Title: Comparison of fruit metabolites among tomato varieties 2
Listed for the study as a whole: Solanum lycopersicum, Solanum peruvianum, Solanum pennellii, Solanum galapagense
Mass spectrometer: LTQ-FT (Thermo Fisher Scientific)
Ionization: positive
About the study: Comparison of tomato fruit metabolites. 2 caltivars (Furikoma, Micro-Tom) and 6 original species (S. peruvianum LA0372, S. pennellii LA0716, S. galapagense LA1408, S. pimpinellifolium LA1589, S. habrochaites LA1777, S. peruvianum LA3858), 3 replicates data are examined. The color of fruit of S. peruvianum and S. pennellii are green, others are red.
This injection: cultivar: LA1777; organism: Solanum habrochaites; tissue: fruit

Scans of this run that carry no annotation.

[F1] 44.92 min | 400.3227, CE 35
319.1695;3 321.1377;100 322.2875;19 338.9302;6

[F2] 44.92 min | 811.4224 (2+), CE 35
666.2206;14 679.8990;14 680.5204;45 722.9394;15 736.8283;100 737.6154;25
788.5222;21 793.3146;5 794.0125;8 1066.4690;7 1164.4497;8 1165.5125;16
1166.4836;6 1222.5118;8

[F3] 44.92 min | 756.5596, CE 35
308.2808;28 478.2966;73 496.4938;95 500.3101;43 502.1483;18 530.4863;20
607.2837;80 643.5911;22 655.4625;44 656.6044;55 694.3614;34 696.2552;24
710.1083;100 729.6631;43

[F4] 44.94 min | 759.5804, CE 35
281.0675;29 467.4189;15 478.7850;30 496.3151;17 497.3955;100 502.2204;41
503.1425;32 535.3472;16 574.5709;12 618.8745;18 741.2943;5

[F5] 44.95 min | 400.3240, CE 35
319.2501;6 320.3164;12 321.2388;100 322.2880;16

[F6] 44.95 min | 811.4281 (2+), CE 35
666.2540;13 680.3851;60 722.7729;16 723.4477;6 728.0618;7 736.7574;100
737.4701;29 788.3132;16 788.9644;10 793.6609;10 1066.4861;9 1164.6688;9
1165.5422;17 1222.5139;9

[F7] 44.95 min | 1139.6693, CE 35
1010.4271;4 1081.5253;100 1082.5635;5 1111.6317;3 1121.5798;39

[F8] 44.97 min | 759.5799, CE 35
285.3578;21 323.2594;20 478.3915;22 479.3588;25 496.3804;47 497.5558;17
502.5033;100 503.3666;57 520.2941;20 521.4008;12 629.8569;24 713.6266;15
733.4114;14 741.8261;13

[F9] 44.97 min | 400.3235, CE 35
319.2389;6 321.2047;100 322.3436;18 338.7201;4

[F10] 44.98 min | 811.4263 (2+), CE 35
666.1390;9 666.8151;6 679.9178;18 680.5347;44 722.9836;15 728.2518;7
736.7536;100 737.4692;35 788.5192;23 793.6100;12 1066.4058;9 1164.5642;9
1165.5122;18 1222.5326;10

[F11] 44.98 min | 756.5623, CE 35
260.2003;19 396.1702;18 455.1157;41 472.2433;16 478.4388;51 496.5214;60
500.5967;39 502.3885;16 571.4924;23 573.4144;34 615.3679;100 620.7473;27
715.7706;30 739.6784;28

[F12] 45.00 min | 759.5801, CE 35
429.2001;18 443.4426;7 478.3212;100 479.4167;36 480.2508;11 496.2858;25
497.6069;41 502.2421;38 503.1688;17 520.3565;17 607.9189;13 618.6191;14
713.6760;5 741.2576;12

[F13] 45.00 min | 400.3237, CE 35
319.3505;5 320.3039;12 321.2974;100 322.2644;12 338.7857;4 357.7372;4

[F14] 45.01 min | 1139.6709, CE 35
1010.5811;4 1081.5388;100 1082.5775;4 1121.5632;38

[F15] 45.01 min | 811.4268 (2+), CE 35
666.2059;11 680.3896;58 723.0521;14 728.0205;6 736.3132;11 737.0072;100
737.8762;6 788.5601;23 793.7355;10 1066.3481;9 1164.5168;9 1165.4910;18
1166.5282;6 1222.5627;8

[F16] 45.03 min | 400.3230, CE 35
321.2592;100 322.2559;16

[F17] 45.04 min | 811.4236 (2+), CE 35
666.3904;20 680.2033;56 680.9623;14 722.7850;17 736.7603;100 737.4688;38
788.5242;27 793.6588;11 1065.4656;5 1066.4225;7 1164.5837;12 1165.6265;22
1166.5852;5 1222.6469;8

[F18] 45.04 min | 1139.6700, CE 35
1010.4309;4 1081.5392;100 1082.6123;3 1121.5680;38

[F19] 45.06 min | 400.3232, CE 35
319.2990;11 321.3072;100 322.3559;16 335.3563;3 361.9642;4

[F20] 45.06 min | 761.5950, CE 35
405.4266;12 478.4622;45 480.2164;17 481.3018;46 496.3642;35 498.9815;20
504.1902;68 505.4072;100 548.0980;18 575.4589;25 581.5505;10 620.3586;15
687.2281;27 701.1833;25

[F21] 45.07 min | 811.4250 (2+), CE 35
666.2099;10 680.2114;42 681.0201;13 722.8002;10 736.7764;100 737.5065;31
788.3077;16 788.9305;7 793.7001;12 1066.4575;7 1164.5244;8 1165.4857;18
1166.5195;6 1222.5386;10

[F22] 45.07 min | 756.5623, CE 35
310.0814;32 469.1627;44 474.3224;28 496.3776;100 500.0785;42 500.7102;34
566.0643;42 573.9998;69 595.1185;36 611.2116;36 615.7650;84 655.2401;37
658.5352;72 738.2572;47

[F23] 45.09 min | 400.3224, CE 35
320.1412;8 321.2778;100 322.3284;19

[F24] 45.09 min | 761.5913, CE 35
285.9262;35 303.3170;32 338.2400;36 464.0999;34 478.5040;52 479.4199;77
496.3262;92 497.2929;71 503.3932;49 504.3237;100 505.3163;43 576.3008;47
603.3388;46 674.0667;33

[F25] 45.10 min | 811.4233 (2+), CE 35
666.4654;13 680.2911;58 681.0195;11 722.8066;13 736.7612;100 737.4766;38
788.4871;28 793.8748;14 802.1060;7 1066.4177;10 1164.4520;10 1165.4784;17
1166.5850;7 1222.4406;11

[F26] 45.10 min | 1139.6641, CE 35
1010.4937;3 1053.5652;3 1081.5414;100 1082.4784;4 1121.5745;38

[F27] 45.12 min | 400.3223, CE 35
295.3315;6 319.2747;7 321.2694;100 322.3521;20 368.6864;3

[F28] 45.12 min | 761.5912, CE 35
419.3452;13 443.3437;14 478.4735;55 479.5649;17 496.2911;39 497.4676;30
502.4586;17 504.4486;42 505.3002;100 522.2621;17 578.5518;22 632.5602;21
701.1398;14 743.3955;16

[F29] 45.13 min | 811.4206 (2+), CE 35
666.2404;14 680.2419;52 680.9723;16 722.7502;16 723.4976;9 736.7789;100
737.4654;36 788.5378;28 793.7037;10 1066.4629;6 1164.4705;11 1165.4521;20
1166.5319;8 1222.5276;9

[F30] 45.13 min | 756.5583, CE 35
490.9218;13 496.4700;36 500.2198;100 502.5744;51 518.5319;24 520.5507;26
525.0856;15 533.5408;23 609.1893;15 615.0732;13 646.2466;25 655.2821;14
711.1234;21 721.6703;31

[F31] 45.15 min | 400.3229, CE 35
319.1578;7 321.2241;100 322.2185;15 338.7865;6 339.8741;3 361.9315;4
368.2031;4

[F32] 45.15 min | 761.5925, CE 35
344.9763;33 347.9325;25 420.1021;63 478.6932;69 479.3873;36 487.1172;57
496.1926;72 497.4234;68 503.3472;48 504.2315;74 523.2964;29 534.7497;66
576.1895;100 599.4622;56

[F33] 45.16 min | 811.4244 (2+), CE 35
666.1841;10 666.9467;5 680.3949;66 722.8980;12 728.2225;4 736.8295;100
737.6159;22 788.5175;24 793.6204;10 1066.4379;7 1164.4934;9 1165.5433;17
1166.5321;6 1222.5695;9

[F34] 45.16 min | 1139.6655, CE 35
1010.4275;4 1081.5132;100 1082.5981;4 1111.5300;3 1121.5813;39

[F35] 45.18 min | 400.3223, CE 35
319.3408;8 321.2516;100 322.2900;10 385.0302;3

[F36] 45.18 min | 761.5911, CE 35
240.9286;17 271.9404;16 471.4902;35 478.5105;30 489.2289;19 497.2850;67
503.7964;28 504.4481;100 505.3351;36 548.7014;23 569.5084;26 576.1794;17
682.3943;19 701.2091;22

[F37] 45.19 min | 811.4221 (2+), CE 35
666.1359;8 680.2635;41 680.9357;10 722.7696;9 736.9327;100 738.0771;4
788.5707;19 793.7050;9 995.4219;4 1066.4219;6 1164.5439;5 1165.5488;14
1166.5118;5 1222.5239;7

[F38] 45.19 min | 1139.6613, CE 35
1010.6105;4 1053.5399;3 1081.5762;100 1082.5127;4 1121.5640;40

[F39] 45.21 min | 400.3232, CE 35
320.3629;13 321.3228;100 322.3502;30 337.6945;6 391.2272;3

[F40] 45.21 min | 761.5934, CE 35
408.3735;14 478.2876;34 483.2445;16 487.4383;14 496.3011;32 497.2574;54
505.4385;100 547.9237;20 552.4517;16 576.4371;23 639.4040;31 687.0009;16
701.1694;41 743.8207;15

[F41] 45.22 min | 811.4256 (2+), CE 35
666.4651;13 680.3263;60 722.8570;11 728.5632;4 736.3987;12 737.0291;100
788.5162;21 793.6666;9 995.4597;4 1066.3931;9 1164.4067;7 1165.4561;17
1166.4283;6 1222.5338;6

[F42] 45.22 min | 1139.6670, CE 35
1010.4941;5 1053.5848;3 1081.5321;100 1082.5697;4 1111.6290;3 1121.5776;37

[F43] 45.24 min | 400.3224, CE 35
319.1443;6 321.0924;100 322.3443;20 337.8831;5 339.0062;4 339.9444;3
362.1369;4 385.0134;5

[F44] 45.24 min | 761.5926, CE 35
282.1076;26 376.3215;24 459.1332;32 479.3935;66 496.2329;67 497.1731;93
501.1017;22 504.5270;55 505.5483;100 531.1140;47 578.3992;32 674.2504;24
679.7897;26 743.6559;31

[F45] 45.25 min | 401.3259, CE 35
151.1016;55 222.1546;84 228.2310;50 240.0647;100 281.7954;35 321.3396;51
322.3610;31 323.3411;51 325.2273;40 328.2901;40 374.1580;30 383.4469;59
385.1473;54 391.7370;32

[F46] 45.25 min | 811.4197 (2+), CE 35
666.2094;11 680.2266;51 680.9637;15 722.7859;12 736.3376;13 736.9993;100
788.2781;18 788.9898;8 793.6340;12 1066.4744;8 1164.4161;7 1165.5057;17
1166.4915;6 1222.5231;7

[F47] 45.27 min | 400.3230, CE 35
320.1488;12 321.3214;100 322.2570;9 338.2833;3 338.9063;4 382.4292;4

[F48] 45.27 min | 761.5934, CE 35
342.0812;17 478.2039;23 479.2175;38 496.4006;41 497.3289;100 498.6780;17
504.3154;18 505.5804;72 549.5881;20 578.3655;19 620.6901;27 687.1133;31
714.8454;30 730.7674;46

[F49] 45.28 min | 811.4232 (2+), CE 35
666.2104;12 680.2502;44 680.9438;14 723.1061;14 736.8403;100 737.5510;28
788.5805;21 793.6263;10 802.1389;5 1066.4952;8 1164.5608;8 1165.5488;15
1166.5510;6 1222.5552;9

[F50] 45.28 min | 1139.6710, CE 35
1010.5280;4 1081.5305;100 1082.5273;3 1121.5681;41

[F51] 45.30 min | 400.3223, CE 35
293.8480;5 312.9149;4 319.1894;7 321.2640;100 322.3639;14 360.0454;3
368.1585;4

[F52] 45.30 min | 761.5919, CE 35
478.2451;35 479.2644;12 496.3743;40 503.7374;19 504.4649;100 505.3552;56
507.4003;10 547.0638;7 555.4007;15 561.3134;9 578.5224;15 599.8593;17
701.7114;9 743.2971;28

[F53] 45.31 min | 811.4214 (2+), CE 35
666.4894;13 680.2065;43 681.0106;10 722.8347;14 736.8903;100 737.9096;5
788.3616;14 789.1385;5 793.6766;10 802.0622;5 1066.4402;6 1164.4846;8
1165.4760;14 1222.5182;7

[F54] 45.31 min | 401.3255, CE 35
133.0546;18 151.1023;32 210.9496;20 240.2196;38 283.1433;27 292.3094;23
312.3814;26 317.2737;20 321.3551;38 322.3561;100 327.3168;22 337.4030;17
352.3329;27 382.9987;18

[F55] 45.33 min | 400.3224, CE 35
319.3725;8 320.6706;22 321.3804;100 338.8247;6 362.1925;3 368.1580;4
372.2114;4 385.0011;4

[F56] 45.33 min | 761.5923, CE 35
368.7457;20 400.8327;19 416.2304;17 478.7078;100 480.4756;41 496.4160;70
497.1522;62 499.5170;18 504.3984;86 505.5535;31 522.0711;30 558.7421;29
576.5034;17 672.9907;20

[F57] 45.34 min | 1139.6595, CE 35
1010.5100;4 1081.5220;100 1082.6106;4 1121.5759;37

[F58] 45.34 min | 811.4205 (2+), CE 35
666.2178;10 679.9095;12 680.5284;36 722.9520;9 728.0156;5 736.9410;100
737.8325;5 788.5117;15 793.6161;8 1066.3846;5 1164.5352;7 1165.5518;14
1166.4745;4 1222.5868;8

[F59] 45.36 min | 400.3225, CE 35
310.3145;4 319.2886;8 321.3411;100 322.2159;16 325.1971;3 338.7323;3
361.9921;6 368.2558;7 369.3628;4 385.2176;4

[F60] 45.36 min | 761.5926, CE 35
478.3655;22 479.2430;17 496.3931;64 497.4841;19 504.4163;20 505.2883;100
505.9129;11 547.3389;13 567.7861;20 576.6170;20 577.2783;16 660.0529;14
741.6664;14 743.5425;20
